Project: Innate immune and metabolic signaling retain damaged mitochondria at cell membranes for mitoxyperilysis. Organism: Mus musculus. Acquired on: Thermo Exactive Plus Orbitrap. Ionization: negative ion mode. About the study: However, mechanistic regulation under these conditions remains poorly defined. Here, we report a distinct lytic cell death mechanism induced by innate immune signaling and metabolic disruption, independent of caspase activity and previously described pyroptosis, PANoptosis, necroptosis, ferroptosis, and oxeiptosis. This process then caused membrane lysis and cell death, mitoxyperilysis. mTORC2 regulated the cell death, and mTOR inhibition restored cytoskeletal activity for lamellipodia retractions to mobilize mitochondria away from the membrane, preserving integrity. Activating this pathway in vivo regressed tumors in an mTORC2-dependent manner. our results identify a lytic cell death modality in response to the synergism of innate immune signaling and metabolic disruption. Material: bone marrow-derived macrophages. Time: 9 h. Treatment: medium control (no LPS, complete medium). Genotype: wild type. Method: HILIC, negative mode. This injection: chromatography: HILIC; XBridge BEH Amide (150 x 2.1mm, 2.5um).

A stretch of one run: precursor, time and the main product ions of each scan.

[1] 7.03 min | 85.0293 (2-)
> 50 %:
85.0293
≤ 15 %:
54.5512	58.3290	69.3347

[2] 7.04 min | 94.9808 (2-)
> 50 %:
94.9808
15–50 %:
79.9571
≤ 15 %:
76.9697

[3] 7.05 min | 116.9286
> 50 %:
116.9287
≤ 15 %:
99.9258

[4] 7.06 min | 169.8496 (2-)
> 50 %:
169.8498
≤ 15 %:
78.9186	80.9166	132.8679	134.8655

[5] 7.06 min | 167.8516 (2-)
> 50 %:
167.8517
15–50 %:
78.9186
≤ 15 %:
132.8679

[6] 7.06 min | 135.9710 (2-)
> 50 %:
135.9711
≤ 15 %:
79.9570	80.9650	105.9605	109.9421

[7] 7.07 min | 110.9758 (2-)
> 50 %:
110.9758
≤ 15 %:
55.1226	56.6559	79.9571	80.9649	85.1437	87.1367	91.6316	91.6340	94.4627	95.9523	105.1516	120.1599	123.4048

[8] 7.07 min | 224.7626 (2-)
> 50 %:
224.7630
≤ 15 %:
53.8489	80.9165	122.9756	137.9563	172.4580	198.3974	208.1603	230.6271	235.2117

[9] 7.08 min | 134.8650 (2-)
> 50 %:
134.8655
≤ 15 %:
58.9038	65.1465	76.3032	84.4889	84.6750	91.3704	112.0882	114.8437	138.7953	148.4670	151.5486

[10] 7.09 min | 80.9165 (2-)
> 50 %:
80.9166

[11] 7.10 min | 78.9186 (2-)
> 50 %:
78.9186

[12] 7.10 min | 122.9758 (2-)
> 50 %:
79.9571	94.9808	122.9759

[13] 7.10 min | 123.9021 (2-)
> 50 %:
123.9022
≤ 15 %:
79.9571	80.9565	94.9808	95.9802	95.9842

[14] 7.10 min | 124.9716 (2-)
> 50 %:
96.9767	124.9717
15–50 %:
81.9530	96.9931
≤ 15 %:
79.9571	81.9613	94.9810

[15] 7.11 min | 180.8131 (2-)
> 50 %:
180.8132
≤ 15 %:
59.3426	78.9186	80.9166	80.9650	84.1206	89.3652	91.6314	91.6337	99.9258	133.2912	143.0345	173.7619	193.1653

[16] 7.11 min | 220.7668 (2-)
> 50 %:
220.7670
≤ 15 %:
51.2973	65.6464	71.6116	76.4596	76.9639	78.9186	80.9167	88.9707	101.5423	124.7138	130.2421	136.6105	162.5832

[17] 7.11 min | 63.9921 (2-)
> 50 %:
63.9922
≤ 15 %:
54.3349

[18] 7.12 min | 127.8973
> 50 %:
127.8975
≤ 15 %:
54.4433	65.1639	70.4795	70.9557	117.3437	120.1958

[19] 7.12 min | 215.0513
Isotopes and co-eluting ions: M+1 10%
> 50 %:
215.0517
≤ 15 %:
56.9894	114.9365	134.8656	150.8318	171.1035	179.1657

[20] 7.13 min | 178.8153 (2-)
> 50 %:
178.8154
≤ 15 %:
78.9186	80.9166	99.9260

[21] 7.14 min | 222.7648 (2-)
> 50 %:
222.7650
≤ 15 %:
78.9186	80.9166

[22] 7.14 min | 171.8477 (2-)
> 50 %:
171.8479
15–50 %:
80.9166

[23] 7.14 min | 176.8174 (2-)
> 50 %:
176.8175
≤ 15 %:
78.9186	93.7033	105.3258	123.6561	146.9207	163.5940	166.3582	180.8069	183.4441

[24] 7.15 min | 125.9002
> 50 %:
125.8999
15–50 %:
125.9290

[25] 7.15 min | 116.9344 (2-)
> 50 %:
99.9259	116.9345

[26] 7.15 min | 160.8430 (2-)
> 50 %:
78.9186	80.9166
15–50 %:
160.8432
≤ 15 %:
125.9001

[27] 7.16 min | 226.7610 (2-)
> 50 %:
226.7612
≤ 15 %:
74.9490	80.9165	91.6310	92.4990	97.0549	122.9757	146.5098	159.0815	162.8358	167.8516	199.6948	221.4618	234.3792

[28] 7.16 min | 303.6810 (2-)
> 50 %:
222.7650	224.7630

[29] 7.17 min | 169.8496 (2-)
> 50 %:
169.8498
≤ 15 %:
78.9186	80.9166

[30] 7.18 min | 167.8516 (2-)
> 50 %:
167.8518
15–50 %:
78.9186

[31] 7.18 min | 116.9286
> 50 %:
116.9287
≤ 15 %:
99.9259

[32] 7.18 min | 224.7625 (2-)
> 50 %:
224.7630
≤ 15 %:
78.9187	80.9166	122.9759

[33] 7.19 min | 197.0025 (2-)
> 50 %:
197.0029
≤ 15 %:
79.9571	94.9809	117.0459	133.0409

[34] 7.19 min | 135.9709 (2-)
> 50 %:
135.9711
≤ 15 %:
50.1521	60.4391	79.9571	80.9650	83.6722	91.6328	105.9605	109.9421	110.5520	128.1900

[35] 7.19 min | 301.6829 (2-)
> 50 %:
222.7651
15–50 %:
220.7670
≤ 15 %:
301.6833

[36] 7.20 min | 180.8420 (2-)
> 50 %:
180.8423
15–50 %:
78.9186
≤ 15 %:
80.9166	99.9259

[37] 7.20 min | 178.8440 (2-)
> 50 %:
178.8443
≤ 15 %:
78.9186	80.9166	80.9648	99.9259	137.1602	143.4421	186.1478

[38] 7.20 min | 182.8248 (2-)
> 50 %:
182.8251
15–50 %:
78.9186	80.9166

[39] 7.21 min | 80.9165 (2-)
> 50 %:
80.9166

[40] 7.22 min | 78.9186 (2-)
> 50 %:
78.9186

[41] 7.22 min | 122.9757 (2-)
> 50 %:
79.9571	94.9808	122.9759
≤ 15 %:
64.9698

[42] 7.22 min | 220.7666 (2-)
> 50 %:
220.7670
≤ 15 %:
78.9186	80.9165

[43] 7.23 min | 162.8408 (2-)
> 50 %:
80.9166
15–50 %:
162.8412

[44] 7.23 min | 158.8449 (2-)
> 50 %:
78.9186
15–50 %:
158.8452
≤ 15 %:
114.9493	116.9286

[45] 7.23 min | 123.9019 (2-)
> 50 %:
123.9022
≤ 15 %:
55.1199	56.9513	73.2357	79.9571	80.9565	94.9809	95.9802	95.9841	96.2157

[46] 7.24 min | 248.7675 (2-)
> 50 %:
167.8518	169.8498
≤ 15 %:
91.6337

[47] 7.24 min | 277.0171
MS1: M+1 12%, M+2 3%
> 50 %:
93.0346
15–50 %:
277.0178

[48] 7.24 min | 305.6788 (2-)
> 50 %:
224.7631
15–50 %:
226.7612

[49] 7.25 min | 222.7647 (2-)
> 50 %:
222.7650
≤ 15 %:
78.9186	80.9166

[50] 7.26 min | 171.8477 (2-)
> 50 %:
171.8480
15–50 %:
80.9166

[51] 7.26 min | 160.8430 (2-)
> 50 %:
78.9186	80.9166
15–50 %:
160.8432

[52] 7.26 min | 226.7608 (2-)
> 50 %:
226.7612
≤ 15 %:
67.3504	80.9165	91.6336	122.9759	183.0058	194.8600	212.0501

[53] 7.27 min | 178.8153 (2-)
> 50 %:
178.8154
≤ 15 %:
78.9186	80.9166	80.9650	97.9314	99.9258	135.0451

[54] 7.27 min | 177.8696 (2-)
> 50 %:
78.9186	80.9166
15–50 %:
80.9649
≤ 15 %:
75.2657	91.6320	93.1016	95.3163	131.7535	157.8276	160.8431	172.3208	174.4143	181.6452	191.1823

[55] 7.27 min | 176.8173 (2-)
> 50 %:
176.8175
≤ 15 %:
54.8053	56.0945	78.9187	99.9558	109.2589	116.4887	122.5909	138.2482	161.7498	173.0169	174.4051	188.7537	190.2018

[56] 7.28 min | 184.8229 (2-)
> 50 %:
80.9166	184.8231
≤ 15 %:
96.9600

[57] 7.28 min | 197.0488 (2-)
> 50 %:
197.0491
15–50 %:
133.0409
≤ 15 %:
78.9186	79.9572	94.9808	117.0459	156.5522	165.0223	185.7256

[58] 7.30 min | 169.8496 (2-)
> 50 %:
169.8498
≤ 15 %:
78.9186	80.9166

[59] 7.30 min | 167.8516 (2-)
> 50 %:
167.8517
15–50 %:
78.9186

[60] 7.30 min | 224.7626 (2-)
> 50 %:
224.7630
≤ 15 %:
78.9186	80.9166	122.9758

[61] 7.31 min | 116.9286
> 50 %:
116.9287
≤ 15 %:
99.9259

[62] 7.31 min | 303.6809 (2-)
> 50 %:
222.7650	224.7631
≤ 15 %:
303.6814

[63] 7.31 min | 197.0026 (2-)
> 50 %:
197.0028
≤ 15 %:
79.9571	91.6334	94.9808	117.0459	133.0409	165.0226	190.4691

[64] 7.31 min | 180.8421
> 50 %:
180.8423
15–50 %:
78.9186
≤ 15 %:
80.9166	80.9649	99.9258

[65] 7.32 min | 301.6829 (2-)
> 50 %:
222.7650
15–50 %:
220.7671
≤ 15 %:
301.6840

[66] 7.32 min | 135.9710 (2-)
> 50 %:
135.9711
≤ 15 %:
79.9571	80.9650	98.4252	105.9606	109.9421

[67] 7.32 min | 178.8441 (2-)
> 50 %:
178.8443
≤ 15 %:
78.9186	80.9166	99.9258

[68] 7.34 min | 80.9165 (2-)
> 50 %:
80.9166

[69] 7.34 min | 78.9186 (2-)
> 50 %:
78.9186

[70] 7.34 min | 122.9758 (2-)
> 50 %:
79.9571	94.9808	122.9759
≤ 15 %:
64.9698

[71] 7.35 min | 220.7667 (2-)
> 50 %:
220.7670
≤ 15 %:
78.9186	80.9166

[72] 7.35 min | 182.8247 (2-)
> 50 %:
182.8251
15–50 %:
78.9186	80.9166
≤ 15 %:
94.9809

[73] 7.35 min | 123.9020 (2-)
> 50 %:
123.9022
≤ 15 %:
79.9572	80.9566	94.9807	95.9802	95.9842

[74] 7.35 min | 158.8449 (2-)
> 50 %:
78.9186
15–50 %:
116.9286	158.8451
≤ 15 %:
114.9494	123.9022

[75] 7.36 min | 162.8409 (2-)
> 50 %:
80.9166
15–50 %:
162.8412
≤ 15 %:
91.6325

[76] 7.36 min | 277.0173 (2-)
> 50 %:
93.0345
15–50 %:
277.0177

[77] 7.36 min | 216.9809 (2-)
> 50 %:
137.0245
15–50 %:
93.0346
≤ 15 %:
78.9186	96.9601	216.9812

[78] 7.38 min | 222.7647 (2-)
> 50 %:
222.7650
≤ 15 %:
78.9186	80.9165

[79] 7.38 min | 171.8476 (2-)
> 50 %:
171.8479
15–50 %:
80.9166

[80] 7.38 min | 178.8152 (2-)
> 50 %:
178.8154
≤ 15 %:
78.9186	80.9166	99.9258

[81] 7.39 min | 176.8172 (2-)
> 50 %:
176.8175
≤ 15 %:
78.9186	91.6329

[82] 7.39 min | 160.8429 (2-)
> 50 %:
78.9186	80.9166
15–50 %:
160.8432
≤ 15 %:
125.9001

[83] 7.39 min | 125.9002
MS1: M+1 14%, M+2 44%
> 50 %:
125.8999
15–50 %:
125.9290

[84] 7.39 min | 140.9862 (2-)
> 50 %:
140.9865
15–50 %:
96.9601	122.9759
≤ 15 %:
59.0133	71.4474	73.2509	80.9167	94.9809	124.3725	146.8571	150.8868

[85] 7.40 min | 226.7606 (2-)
> 50 %:
226.7610
≤ 15 %:
68.8540	76.9430	77.0488	80.9165	91.6318	91.7201	97.2220	116.0215	122.9758	144.8783	174.5012	212.1883	221.8287

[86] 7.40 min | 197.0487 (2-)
> 50 %:
117.0459	133.0408	197.0490
≤ 15 %:
79.9569	80.9649	94.9808

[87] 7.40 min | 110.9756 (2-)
> 50 %:
110.9758
≤ 15 %:
52.0666	62.7777	64.8091	79.9571	80.9648	81.5421	88.3646	92.9097	93.3748	95.9523	104.5963	108.7817	115.7788

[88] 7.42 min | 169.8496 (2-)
> 50 %:
169.8498
≤ 15 %:
78.9186	80.9166	134.8655

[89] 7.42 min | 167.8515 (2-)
> 50 %:
167.8517
15–50 %:
78.9186
≤ 15 %:
132.8680

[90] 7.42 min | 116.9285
> 50 %:
116.9287
≤ 15 %:
99.9258

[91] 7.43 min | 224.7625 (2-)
> 50 %:
224.7630
≤ 15 %:
80.9166	122.9757
